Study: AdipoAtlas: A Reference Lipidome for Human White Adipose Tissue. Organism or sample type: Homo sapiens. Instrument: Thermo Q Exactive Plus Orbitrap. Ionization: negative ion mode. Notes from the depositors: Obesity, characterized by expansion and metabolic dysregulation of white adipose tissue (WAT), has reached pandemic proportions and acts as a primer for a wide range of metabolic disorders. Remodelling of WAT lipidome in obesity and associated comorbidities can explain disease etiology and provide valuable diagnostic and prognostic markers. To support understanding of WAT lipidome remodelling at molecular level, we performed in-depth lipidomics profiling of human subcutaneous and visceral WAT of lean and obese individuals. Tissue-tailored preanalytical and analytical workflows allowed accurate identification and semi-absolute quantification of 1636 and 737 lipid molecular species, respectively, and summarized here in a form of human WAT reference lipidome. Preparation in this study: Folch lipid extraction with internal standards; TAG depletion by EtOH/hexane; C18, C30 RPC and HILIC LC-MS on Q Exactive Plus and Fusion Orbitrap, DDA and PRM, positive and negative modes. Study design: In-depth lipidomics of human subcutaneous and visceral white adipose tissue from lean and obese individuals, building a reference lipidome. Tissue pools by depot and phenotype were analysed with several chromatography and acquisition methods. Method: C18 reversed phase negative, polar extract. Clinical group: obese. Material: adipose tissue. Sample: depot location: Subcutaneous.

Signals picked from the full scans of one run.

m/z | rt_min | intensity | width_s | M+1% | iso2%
212.075 | 27.63 | 1.6e6 | 5 | - | -
146.961 | 27.63 | 1.5e6 | 7 | - | -
108.935 | 27.64 | 3.0e6 | 2 | - | -
162.844 | 27.68 | 2.3e6 | 5 | - | -
164.842 | 27.68 | 1.7e6 | 20 | - | -
212.075 | 27.71 | 1.6e6 | 66 | - | -
128.883 | 27.71 | 1.3e6 | 16 | - | -
108.935 | 27.72 | 3.8e6 | 3 | 1 | 51
172.873 | 27.72 | 1.5e6 | 3 | - | -
174.871 | 27.72 | 1.3e6 | 12 | - | -
108.935 | 27.77 | 3.8e6 | 9 | - | -
110.934 | 27.77 | 1.8e6 | 4 | - | -
108.935 | 27.84 | 3.0e6 | 3 | - | -
108.935 | 27.87 | 2.7e6 | 2 | - | -
108.935 | 27.88 | 2.7e6 | 2 | - | -
108.935 | 27.93 | 2.6e6 | 4 | - | -
108.935 | 27.98 | 2.1e6 | 6 | - | -
132.868 | 28.38 | 1.8e6 | 2 | - | -
232.764 | 28.44 | 1.8e6 | 103 | - | -
132.868 | 28.49 | 1.8e6 | 7 | - | -
132.868 | 28.74 | 2.1e6 | 21 | - | -
212.075 | 28.83 | 1.5e6 | 31 | - | -
132.868 | 28.94 | 2.2e6 | 2 | - | -
132.868 | 29.02 | 2.2e6 | 20 | - | -
178.978 | 29.13 | 1.6e6 | 58 | - | -
134.865 | 29.23 | 1.8e6 | 159 | - | -
132.868 | 29.27 | 2.0e6 | 3 | - | -
178.978 | 29.32 | 1.8e6 | 6 | - | -
212.075 | 29.32 | 1.4e6 | 3 | - | -
212.075 | 29.34 | 1.4e6 | 3 | - | -
212.075 | 29.45 | 1.4e6 | 10 | - | -
132.868 | 29.50 | 2.0e6 | 9 | - | -
132.868 | 29.64 | 2.1e6 | 5 | - | -
212.075 | 29.66 | 1.4e6 | 8 | - | -
132.868 | 29.69 | 2.0e6 | 5 | - | -
112.986 | 29.69 | 1.3e6 | 13 | - | -
132.868 | 29.87 | 2.1e6 | 8 | - | -
212.075 | 29.93 | 1.5e6 | 37 | - | -
132.868 | 29.97 | 2.0e6 | 7 | - | -
112.986 | 30.03 | 1.3e6 | 6 | - | -
112.986 | 30.18 | 1.3e6 | 10 | - | -
132.868 | 30.19 | 2.0e6 | 42 | - | -
178.978 | 30.27 | 2.1e6 | 57 | - | -
112.986 | 30.27 | 1.3e6 | 16 | - | -
212.075 | 30.33 | 1.4e6 | 4 | - | -
132.868 | 30.78 | 1.9e6 | 10 | - | -
112.985 | 30.81 | 1.3e6 | 19 | - | -
112.986 | 30.91 | 1.3e6 | 6 | - | -
132.868 | 30.99 | 1.9e6 | 8 | - | -
132.868 | 31.11 | 1.9e6 | 8 | - | -
178.978 | 31.13 | 2.3e6 | 54 | - | -
112.986 | 31.13 | 1.3e6 | 6 | - | -
212.075 | 31.18 | 1.4e6 | 52 | - | -
132.868 | 31.20 | 1.8e6 | 10 | - | -
112.986 | 31.41 | 1.3e6 | 4 | - | -
132.868 | 31.45 | 1.7e6 | 3 | - | -
112.986 | 31.52 | 1.3e6 | 9 | - | -
132.868 | 31.58 | 1.8e6 | 16 | - | -
132.868 | 31.74 | 1.8e6 | 7 | - | -
112.986 | 31.76 | 1.3e6 | 4 | - | -
132.868 | 31.81 | 1.7e6 | 4 | - | -
112.986 | 31.83 | 1.3e6 | 5 | - | -
212.075 | 31.95 | 1.5e6 | 164 | - | -
132.868 | 31.96 | 1.8e6 | 10 | - | -
132.868 | 32.02 | 1.8e6 | 8 | - | -
178.978 | 32.03 | 2.5e6 | 87 | - | -
112.986 | 32.06 | 1.3e6 | 16 | - | -
132.868 | 32.21 | 1.8e6 | 9 | - | -
112.986 | 32.21 | 1.3e6 | 2 | - | -
132.868 | 32.28 | 1.8e6 | 5 | - | -
112.986 | 32.34 | 1.3e6 | 19 | - | -
132.868 | 32.38 | 1.7e6 | 8 | - | -
112.986 | 32.44 | 1.3e6 | 6 | - | -
112.986 | 32.55 | 1.3e6 | 5 | - | -
132.868 | 32.59 | 1.8e6 | 12 | - | -
132.868 | 32.66 | 1.7e6 | 6 | - | -
112.986 | 32.66 | 1.3e6 | 10 | - | -
178.978 | 32.76 | 2.4e6 | 61 | - | -
132.868 | 32.76 | 1.7e6 | 16 | - | -
112.986 | 32.77 | 1.2e6 | 5 | - | -
132.868 | 33.01 | 1.7e6 | 10 | - | -
132.868 | 33.17 | 1.7e6 | 4 | - | -
112.986 | 33.19 | 1.3e6 | 23 | - | -
112.986 | 33.25 | 1.3e6 | 10 | - | -
132.868 | 33.34 | 1.7e6 | 10 | - | -
132.868 | 33.39 | 1.7e6 | 10 | - | -
112.986 | 33.48 | 1.3e6 | 9 | - | -
132.868 | 33.52 | 1.6e6 | 7 | - | -
112.986 | 33.52 | 1.3e6 | 6 | - | -
112.986 | 33.65 | 1.3e6 | 8 | - | -
132.868 | 33.74 | 1.7e6 | 5 | - | -
112.986 | 33.78 | 1.3e6 | 13 | - | -
132.868 | 33.81 | 1.7e6 | 5 | - | -
178.978 | 33.84 | 2.5e6 | 19 | - | -
132.868 | 33.84 | 1.7e6 | 2 | - | -
132.868 | 33.87 | 1.6e6 | 3 | - | -
132.868 | 33.90 | 1.6e6 | 5 | - | -
112.986 | 33.96 | 1.3e6 | 4 | - | -
212.075 | 33.99 | 1.3e6 | 3 | - | -
